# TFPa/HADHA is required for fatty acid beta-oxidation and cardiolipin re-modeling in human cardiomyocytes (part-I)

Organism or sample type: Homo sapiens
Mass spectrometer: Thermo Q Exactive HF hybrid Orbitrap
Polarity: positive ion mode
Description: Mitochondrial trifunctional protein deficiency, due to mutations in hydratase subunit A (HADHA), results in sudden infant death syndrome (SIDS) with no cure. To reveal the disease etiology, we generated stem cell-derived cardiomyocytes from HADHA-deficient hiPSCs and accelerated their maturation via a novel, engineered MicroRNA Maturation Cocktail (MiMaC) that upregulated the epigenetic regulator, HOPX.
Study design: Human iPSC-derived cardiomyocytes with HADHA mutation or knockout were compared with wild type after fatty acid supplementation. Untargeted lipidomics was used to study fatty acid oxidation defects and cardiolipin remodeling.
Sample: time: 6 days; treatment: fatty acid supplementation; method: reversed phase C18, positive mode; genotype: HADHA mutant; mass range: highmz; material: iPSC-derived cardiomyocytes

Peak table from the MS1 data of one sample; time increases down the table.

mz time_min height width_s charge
1609.6174 6.11 4.2e4 3 -
1990.3772 6.11 4.1e4 1 -
1537.6110 6.12 1.3e5 2 1
1921.3867 6.12 7.1e4 2 -
1572.6177 6.12 5.9e4 2 -
1965.8852 6.12 5.0e4 2 -
1910.4012 6.12 4.7e4 2 2
1619.6102 6.12 4.6e4 2 -
1906.3705 6.12 4.2e4 2 1
1998.3741 6.12 4.0e4 1 -
1900.3926 6.12 3.7e4 1 1
1954.8882 6.12 6.6e4 2 2
1908.3850 6.12 6.3e4 1 -
1897.3834 6.12 6.3e4 3 1
1528.0582 6.12 5.7e4 3 1
1898.8795 6.12 5.7e4 2 -
1925.3951 6.12 5.4e4 2 -
1427.1049 6.12 5.2e4 4 -
1593.6217 6.12 4.9e4 1 -
1887.8840 6.12 4.2e4 2 -
1883.8665 6.12 3.7e4 2 -
1542.6028 6.12 3.6e4 2 1
1930.8800 6.12 7.6e4 2 -
1523.5901 6.12 7.0e4 2 -
1920.8922 6.12 6.5e4 5 -
1915.8898 6.12 5.1e4 3 -
1530.6159 6.12 3.7e4 2 -
1595.1256 6.13 5.2e4 1 -
1536.6065 6.13 3.9e4 3 -
1556.0603 6.13 2.9e5 2 1
1519.1786 6.13 8.2e4 3 -
1918.8793 6.13 6.8e4 2 -
1948.8861 6.13 5.4e4 1 -
1512.6016 6.13 5.4e4 2 -
1894.8679 6.13 4.8e4 2 1
1909.3799 6.13 4.8e4 2 -
1495.0857 6.13 4.3e4 7 -
1534.5858 6.13 4.0e4 4 -
1883.3679 6.13 3.9e4 2 -
1550.0367 6.13 3.9e4 2 -
1872.8748 6.13 3.5e4 2 -
1594.5838 6.13 3.4e4 1 -
1906.8855 6.13 4.2e4 3 -
1903.8881 6.13 4.0e4 2 -
1509.5739 6.13 3.4e4 1 -
1561.0936 6.14 1.5e5 8 -
1552.1283 6.14 1.5e5 7 1
1542.1703 6.14 1.3e5 1 1
1606.1896 6.14 1.1e5 1 1
1448.1055 6.14 8.0e4 4 1
1470.0887 6.14 5.9e4 3 1
1454.1251 6.14 5.3e4 4 1
1480.1362 6.14 4.5e4 5 -
1592.0894 6.14 4.4e4 2 -
1555.1411 6.14 4.3e4 2 -
1594.1021 6.14 4.1e4 4 -
1636.1509 6.14 3.6e4 1 -
1205.0401 6.15 3.1e5 3 -
1484.0643 6.15 2.6e5 3 1
1506.0442 6.15 2.1e5 3 1
1207.0479 6.15 1.2e5 2 1
1386.1612 6.15 1.0e5 2 1
1582.0719 6.15 1.0e5 4 1
1535.5946 6.15 5.6e4 3 -
1310.0886 6.15 4.3e4 2 -
1612.2638 6.15 4.0e4 3 -
1511.5944 6.15 3.9e4 3 -
1895.3718 6.15 3.6e4 2 -
1504.1157 6.15 3.6e4 2 -
1969.8713 6.15 3.5e4 3 -
1405.1678 6.15 3.4e4 2 -
1578.1448 6.15 1.2e5 4 1
1206.0434 6.16 2.9e5 2 -
1308.0812 6.16 1.0e5 2 1
1608.1006 6.16 5.7e4 1 1
1375.8215 6.16 3.2e5 5 -
1402.1583 6.16 3.0e5 3 1
1510.0737 6.16 2.7e5 2 1
1497.1058 6.16 2.5e5 3 -
1417.8080 6.16 2.3e5 2 1
1532.0550 6.16 2.2e5 1 1
1209.7311 6.16 1.4e5 5 1
1518.0836 6.16 1.3e5 2 1
1587.1384 6.16 1.2e5 2 -
1541.0699 6.16 9.5e4 1 -
1384.1457 6.16 9.2e4 2 1
1412.1792 6.16 8.3e4 2 1
1286.0962 6.16 5.4e4 2 1
1381.8285 6.16 5.0e4 1 -
1953.8656 6.16 4.4e4 5 -
1578.6201 6.16 4.2e4 3 -
1589.5980 6.16 3.9e4 2 -
1365.8624 6.16 3.7e4 3 -
1477.7669 6.16 3.3e4 1 -
1991.3844 6.16 3.3e4 3 -
1665.0455 6.16 3.3e4 3 -
1583.1839 6.17 1.5e5 4 -
1344.1685 6.17 9.7e4 2 1
1360.6999 6.17 8.2e4 3 -
1429.1768 6.17 5.0e4 3 -
1359.6000 6.17 4.3e4 3 2
1564.1587 6.18 3.1e5 6 1
1376.8251 6.18 2.5e5 4 1
1319.8583 6.18 2.5e5 4 1
1560.0875 6.18 2.1e5 9 -
1571.2192 6.18 1.6e5 4 -
1566.0660 6.18 1.6e5 3 -
1354.8949 6.18 1.6e5 5 1
1349.8078 6.18 1.3e5 4 1
1568.0893 6.18 1.1e5 8 -
1361.0464 6.18 9.9e4 4 -
1593.1981 6.18 7.1e4 4 -
1315.8623 6.18 6.6e4 4 -
1874.3915 6.18 6.5e4 2 -
1933.3785 6.18 6.4e4 2 -
1257.0697 6.18 5.6e4 3 1
1483.1289 6.18 5.2e4 5 -
1521.6080 6.18 4.7e4 4 -
1509.6140 6.18 4.4e4 3 -
1517.6023 6.18 4.1e4 3 -
1598.1712 6.19 7.1e4 6 1
1935.9082 6.19 6.0e4 3 -
1505.6077 6.19 5.8e4 4 -
1939.8870 6.19 4.7e4 2 -
1539.1175 6.19 3.2e5 9 -
1312.1091 6.19 1.4e5 3 1
1342.0969 6.19 1.1e5 2 1
1580.2226 6.19 5.3e4 2 -
1947.3871 6.19 4.3e4 4 -
1550.1857 6.20 1.7e5 2 -
1334.0834 6.20 1.7e5 3 1
1879.9034 6.20 1.5e5 3 2
1573.1573 6.20 1.2e5 5 -
1503.6206 6.20 7.6e4 5 -
1320.1188 6.20 7.4e4 3 1
1328.8770 6.20 6.5e4 4 1
1537.6105 6.21 1.5e5 5 1
1876.4014 6.21 1.1e5 3 2
1293.8413 6.21 8.8e4 4 1
1553.2259 6.21 7.7e4 3 1
1556.6590 6.21 4.4e4 2 -
1586.2105 6.22 3.2e5 3 1
1533.6103 6.22 2.8e5 4 1
1526.6151 6.22 2.6e5 4 1
1529.6080 6.22 2.5e5 4 1
1917.3973 6.22 2.4e5 4 1
1917.8922 6.22 2.3e5 5 1
1921.8961 6.22 2.1e5 4 1
1462.1212 6.22 1.9e5 3 1
1553.1100 6.22 1.9e5 5 -
1925.8893 6.22 1.7e5 4 -
1927.3976 6.22 1.7e5 4 -
1929.8905 6.22 1.6e5 4 -
1883.9078 6.22 1.6e5 4 2
1544.6051 6.22 1.6e5 5 1
1933.8998 6.22 1.4e5 5 -
1470.1261 6.22 1.4e5 4 1
1514.6156 6.22 1.4e5 4 1
1541.6046 6.22 1.4e5 5 -
1511.6274 6.22 1.3e5 3 2
1933.4071 6.22 1.3e5 4 -
1507.6256 6.22 1.3e5 3 1
1512.6291 6.22 1.3e5 2 2
1576.2096 6.22 1.2e5 3 -
1609.1982 6.22 8.9e4 4 1
1945.4080 6.22 8.3e4 5 -
1873.9082 6.22 8.2e4 4 1
1938.8837 6.22 7.4e4 5 -
1500.3602 6.22 7.4e4 3 -
1552.5996 6.22 6.3e4 4 -
1485.1112 6.22 6.1e4 4 1
1869.4092 6.22 4.8e4 3 2
1585.2719 6.23 1.6e5 3 -
1577.2650 6.23 1.5e5 3 1
1545.2092 6.23 1.4e5 4 1
1549.5967 6.23 1.0e5 5 -
1575.2118 6.23 5.7e4 2 -
1916.9074 6.24 2.0e5 4 -
1564.5909 6.24 5.7e4 3 1
1542.1325 6.25 3.4e5 2 1
1558.0705 6.25 2.4e5 6 1
1919.8992 6.25 1.9e5 5 1
1923.8959 6.25 1.8e5 4 1
1928.3999 6.25 1.7e5 4 1
1925.4044 6.25 1.6e5 5 1
1546.6137 6.25 1.5e5 3 1
1540.6095 6.25 1.3e5 5 -
1536.6201 6.25 1.3e5 5 -
1542.6098 6.25 1.2e5 5 1
1934.4114 6.25 1.2e5 3 2
1550.6213 6.25 1.2e5 3 1
1599.2476 6.25 1.1e5 3 1
1574.0945 6.25 9.7e4 2 1
1553.6141 6.25 8.3e4 3 1
1576.1825 6.25 8.2e4 1 -
1958.3881 6.25 7.1e4 2 1
1562.5887 6.25 5.4e4 1 -
1984.8886 6.25 4.7e4 2 -
1962.3862 6.25 4.5e4 3 2
1566.0792 6.25 2.3e5 6 1
1562.0928 6.25 1.8e5 4 1
1385.8659 6.25 1.6e5 3 1
1945.9121 6.25 8.6e4 5 2
1557.6131 6.25 8.5e4 2 1
1607.2489 6.25 8.5e4 3 1
1569.0899 6.25 7.7e4 3 -
1964.3873 6.25 7.2e4 3 1
1958.8884 6.25 7.0e4 2 1
1621.2344 6.25 6.7e4 2 1
1556.6337 6.25 6.4e4 1 -
1563.6113 6.25 6.4e4 4 -
1964.8843 6.25 6.2e4 2 1
1554.6098 6.25 6.2e4 3 1
1589.1588 6.25 6.1e4 3 -
1620.2346 6.25 3.7e4 3 -
1987.3759 6.25 3.4e4 2 -
1556.1468 6.26 3.2e5 4 1
1570.1103 6.26 2.5e5 3 1
1583.1730 6.26 1.2e5 4 -
1584.0787 6.26 8.5e4 2 1
1561.6199 6.26 7.4e4 1 -
1616.1965 6.26 6.7e4 5 1
1953.9022 6.26 6.6e4 4 1
1957.4010 6.26 6.6e4 2 2
1954.4109 6.26 5.8e4 2 1
1972.4127 6.26 5.6e4 3 -
1569.6008 6.26 5.3e4 2 1
1965.9254 6.26 5.2e4 3 -
1970.3987 6.26 5.0e4 2 2
1972.8987 6.26 4.7e4 4 -
1601.5766 6.26 4.6e4 1 1
1608.0835 6.26 4.5e4 1 1
1991.3770 6.26 4.2e4 1 1
1611.2819 6.26 4.1e4 2 1
1207.0556 6.26 3.6e4 3 -
1633.2655 6.26 3.5e4 2 1
1611.1181 6.26 3.4e4 3 -
1578.1221 6.26 1.4e5 3 1
1592.0906 6.26 1.4e5 3 1
1601.1029 6.26 8.4e4 3 -
1950.9092 6.26 5.8e4 3 2
1612.1428 6.26 4.5e4 3 1
1975.9089 6.26 4.2e4 3 1
1651.0610 6.26 4.0e4 3 -
1207.9959 6.26 4.0e4 3 -
1976.4070 6.26 4.0e4 3 2
1980.3817 6.26 3.9e4 2 -
1578.6092 6.26 3.5e4 2 1
1563.6327 6.27 3.8e4 1 -
1970.9164 6.27 3.5e4 1 -
1600.0977 6.28 8.2e4 3 -
1291.8658 6.28 7.5e4 5 1
1562.1713 6.28 6.4e4 2 -
1650.0506 6.28 3.5e4 3 -
1209.0030 6.28 3.4e4 2 -
1678.0817 6.28 3.3e4 2 -
1605.1469 6.28 8.8e4 3 -
1652.0607 6.28 3.5e4 2 -
1303.7965 6.31 3.8e4 4 -
1247.8397 6.32 7.4e4 5 -
1367.7721 6.32 4.7e4 3 1
1309.8134 6.32 3.0e5 4 1
1248.8444 6.32 5.7e4 5 1
1369.7731 6.32 3.3e4 4 1
1389.1282 6.35 4.4e4 3 1
1621.1281 6.35 4.8e4 4 1
1530.2142 6.35 5.2e4 3 1
1590.1661 6.35 3.6e4 3 -
1550.1867 6.36 1.9e5 2 1
1573.1691 6.36 1.1e5 2 1
1598.1577 6.36 9.0e4 5 1
1589.1388 6.36 4.0e4 2 -
1542.1831 6.36 3.7e4 2 1
1642.1006 6.36 3.6e4 5 -
1528.2041 6.36 1.5e5 3 1
1596.1260 6.36 8.3e4 6 -
1628.1259 6.36 6.3e4 4 1
1620.1239 6.36 5.7e4 5 -
1607.1474 6.36 4.7e4 4 1
1685.0864 6.36 4.2e4 5 1
1546.1501 6.37 8.7e4 3 1
1968.4265 6.37 4.4e4 3 2
1943.9298 6.37 4.2e4 1 -
1988.4150 6.37 4.0e4 3 1
1962.4023 6.37 3.8e4 3 2
1548.1465 6.37 1.4e5 4 1
1570.1265 6.37 1.1e5 4 1
1626.1215 6.37 9.6e4 4 1
1597.1351 6.37 8.1e4 6 -
1586.6394 6.37 5.2e4 3 1
1967.9080 6.37 4.7e4 3 1
1965.4228 6.37 4.0e4 3 2
1988.9037 6.37 3.8e4 5 -
1582.1567 6.38 2.1e5 4 1
1594.2118 6.38 1.7e5 2 1
1642.2161 6.38 1.5e5 3 1
1604.1358 6.38 1.4e5 4 1
1502.1947 6.38 1.4e5 2 1
1620.2279 6.38 1.3e5 3 1
1524.1754 6.38 1.3e5 3 1
1592.0989 6.38 9.0e4 5 1
1564.1589 6.38 6.9e4 3 1
1664.1982 6.38 6.7e4 4 1
1578.6267 6.38 6.6e4 3 1
1567.6331 6.38 6.4e4 3 2
1660.0684 6.38 6.3e4 5 -
1540.1582 6.38 5.3e4 4 1
1569.6497 6.38 4.5e4 3 1
1522.1244 6.38 4.2e4 3 1
1591.6286 6.38 4.1e4 3 1
1588.0774 6.38 3.5e4 2 -
1994.9118 6.38 3.4e4 3 1
1560.1760 6.38 3.4e5 3 1
1600.0982 6.38 2.2e5 4 1
1616.2023 6.38 1.9e5 3 1
1556.6424 6.38 7.2e4 3 1
1964.9156 6.38 6.1e4 3 1
1500.1403 6.38 5.2e4 3 1
1888.3601 6.38 4.4e4 3 1
1960.9238 6.38 4.4e4 3 1
1615.0993 6.38 4.3e4 4 1
1990.8960 6.38 4.3e4 3 1
1591.1070 6.38 3.8e4 4 -
1948.9201 6.38 3.6e4 4 1
1638.1866 6.38 9.8e4 3 1
1565.6282 6.38 6.9e4 3 2
1967.4156 6.38 5.0e4 3 -
1554.1057 6.39 1.5e5 3 1
1952.9181 6.39 5.3e4 3 1
1320.1401 6.39 5.0e4 3 -
1589.6180 6.39 4.6e4 3 1
1541.6244 6.39 4.1e4 3 -
1931.4104 6.39 4.0e4 3 -
1543.1179 6.39 3.9e4 2 2
1960.9026 6.39 3.8e4 1 -
1993.8982 6.39 3.4e4 4 -
1662.0792 6.39 3.4e4 6 -
1964.4175 6.39 4.7e4 3 -
1929.9106 6.40 3.3e4 2 -
1554.6265 6.40 6.9e4 3 1
1573.1207 6.40 5.9e4 2 -
1589.0969 6.40 4.8e4 2 1
1614.0893 6.40 4.0e4 3 -
1636.0763 6.40 3.4e4 4 -
1552.0952 6.40 2.5e5 3 1
1658.0615 6.40 6.3e4 4 1
1632.0402 6.40 4.9e4 4 1
1661.0704 6.40 4.7e4 4 -
1319.1363 6.40 4.7e4 3 -
1574.0801 6.40 2.1e5 3 1
1361.8658 6.40 2.1e5 3 1
1335.8525 6.40 8.0e4 3 1
1619.1118 6.40 5.3e4 7 -
1228.0158 6.40 4.3e4 4 1
1214.7270 6.40 3.4e4 5 1
1941.4110 6.40 3.4e4 1 -
1719.0332 6.40 3.4e4 5 -
1459.1298 6.43 4.1e4 6 -
1525.0701 6.43 3.6e4 2 -
1524.0628 6.44 4.0e4 2 -
1481.1124 6.44 3.7e4 5 -
1430.0976 6.46 4.8e4 3 1
1547.1271 6.46 4.1e4 4 -
1474.0603 6.47 5.3e4 3 1
1408.1158 6.47 4.9e4 3 1
1569.1076 6.47 4.6e4 3 -
1452.0794 6.47 4.2e4 3 1
1542.0870 6.47 4.0e4 3 1
1546.1241 6.47 4.6e4 3 -
1434.1306 6.48 1.4e5 4 -
1456.1133 6.48 1.3e5 4 1
1500.0748 6.48 1.2e5 3 1
1478.0930 6.48 1.2e5 3 1
1568.1042 6.48 5.1e4 3 -
1558.0336 6.48 4.2e4 2 1
1525.1457 6.48 3.6e4 3 -
1529.0945 6.48 3.4e4 5 -
1374.8731 6.49 6.6e4 3 -
1584.0461 6.49 3.6e4 2 1
1435.1339 6.50 1.4e5 5 1
1373.8691 6.50 8.8e4 3 -
1504.1064 6.51 2.7e5 3 1
1347.8523 6.51 2.6e5 3 1
1526.0892 6.51 2.1e5 3 1
1594.1131 6.51 6.8e4 2 -
1210.3609 6.51 4.4e4 1 2
1546.1552 6.51 8.0e4 1 2
1557.6790 6.51 7.4e4 3 2
1325.8699 6.51 6.0e4 3 1
1270.3998 6.51 6.0e4 2 2
1533.1522 6.51 5.9e4 2 1
1556.6649 6.51 4.5e4 3 -
1547.6805 6.51 4.3e4 2 -
1656.1299 6.51 4.2e4 2 -
1480.2022 6.51 3.5e4 1 1
1587.7329 6.52 2.3e5 4 1
1663.3531 6.52 2.0e5 2 1
1211.4424 6.52 1.9e5 4 2
1807.3969 6.52 1.8e5 4 1
1486.1582 6.52 1.6e5 4 1
